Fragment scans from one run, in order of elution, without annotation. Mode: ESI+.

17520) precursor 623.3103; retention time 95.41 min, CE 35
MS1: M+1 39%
mass = 227.1302 277.2022 312.2112 313.2144 364.3491 390.3626 425.2408 453.1595 454.2632 494.6743 496.6059 501.5047 509.7940 510.4001 511.4180 538.2367 539.2512 565.3353
int = 13 4 27 12 8 5 6 16 7 5 4 5 4 25 12 100 68 4

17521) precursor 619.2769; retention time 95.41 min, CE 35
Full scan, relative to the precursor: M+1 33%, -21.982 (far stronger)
mass = 300.2740 308.2291 309.2979 310.3236 334.2633 335.2372 336.1829 361.4341 445.4727 453.1108 507.3083 508.1729 535.5504 536.4839 585.1949 602.5793 603.4288 604.5948
int = 10 60 35 9 86 100 36 22 16 8 10 15 28 9 15 30 59 10

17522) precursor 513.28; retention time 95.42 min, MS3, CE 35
mass = 256.1895 311.3294 336.3383 338.3150 339.3201 346.2224 362.3865 363.3307 365.1589 384.1595 386.3669 399.2834 400.3159 427.3416 428.3043 471.4176 485.2170 495.4748
int = 10 10 6 46 59 17 6 9 11 8 5 13 53 25 100 11 91 9

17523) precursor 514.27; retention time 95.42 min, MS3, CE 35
mass = 242.1408 249.3123 281.0813 337.7148 339.0440 340.3091 354.2532 363.2810 364.4714 366.3065 383.3909 392.4163 401.2397 428.4094 429.2010 431.2633 470.4680 486.2524
int = 12 11 13 15 34 23 17 19 14 18 15 17 58 34 100 20 37 55

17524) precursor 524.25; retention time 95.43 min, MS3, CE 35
mass = 161.2692 178.0572 255.2212 277.1119 300.4228 329.0740 331.0839 348.1135 350.3695 395.3478 397.4321 407.2251 425.2095 435.2903 453.2132 480.0984 496.3712 506.4094
int = 8 6 16 5 9 10 5 9 23 5 11 6 35 10 100 17 40 12

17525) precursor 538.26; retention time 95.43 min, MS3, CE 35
mass = 166.3818 203.0581 216.3880 251.1747 317.3043 362.2902 363.2673 364.2871 370.3611 394.0749 407.3890 425.1658 435.4545 453.1605 454.3224 494.3806 510.3651 511.2079
int = 27 6 20 29 9 29 13 61 20 14 18 100 13 83 15 37 87 16

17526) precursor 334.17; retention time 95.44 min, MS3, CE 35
mass = 287.1081 303.1961
int = 100 71

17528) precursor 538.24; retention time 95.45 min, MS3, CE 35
mass = 251.1196 331.2159 362.3428 390.3173 393.5196 407.2828 409.1819 411.1914 416.2748 423.3553 425.2106 435.2870 453.1676 454.1482 455.0834 494.3821 510.3609 520.4731
int = 7 5 8 11 6 10 6 9 14 4 43 12 100 5 5 5 49 29

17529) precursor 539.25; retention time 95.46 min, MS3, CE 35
mass = 289.3100 306.5048 365.1144 390.2551 399.5127 411.3923 417.0439 425.2510 426.3268 435.1730 436.3020 453.1597 454.1003 456.2435 510.4052 511.3650 520.4066 521.3688
int = 14 8 10 11 7 12 10 42 45 8 20 74 100 8 32 62 9 14

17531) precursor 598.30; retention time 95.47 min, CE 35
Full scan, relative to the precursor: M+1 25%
mass = 227.0824 251.2482 286.1215 312.2018 338.2133 364.1177 371.3671 390.1633 391.2164 399.2103 427.2354 428.2642 449.4349 484.2489 485.2919 512.2462 513.2296 514.2406
int = 2 18 4 4 4 3 2 5 2 4 13 4 3 8 3 100 30 3

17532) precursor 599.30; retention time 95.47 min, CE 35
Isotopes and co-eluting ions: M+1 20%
mass = 251.1346 252.2853 313.2666 338.2617 339.2532 365.0746 366.3539 390.2338 391.2211 400.2518 427.2794 428.1966 429.2674 476.2815 485.2376 512.4822 513.2761 514.2888
int = 12 11 3 2 4 3 6 2 7 6 4 10 4 2 10 24 100 27

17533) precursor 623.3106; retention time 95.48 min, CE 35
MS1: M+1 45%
mass = 226.9928 279.2647 286.1343 312.1622 312.7667 362.2601 364.2313 371.3762 425.2610 453.2773 463.3500 475.3843 494.4495 501.3597 510.2388 520.4163 538.2253 540.2413
int = 7 4 9 24 3 6 6 2 4 12 2 7 9 9 12 3 100 3

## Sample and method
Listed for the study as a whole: food metagenome, blank sample
Instrument: LTQ-FT (Thermo Fisher Scientific)
This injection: food: Pork sausage Vienna; organism: food metagenome
Title: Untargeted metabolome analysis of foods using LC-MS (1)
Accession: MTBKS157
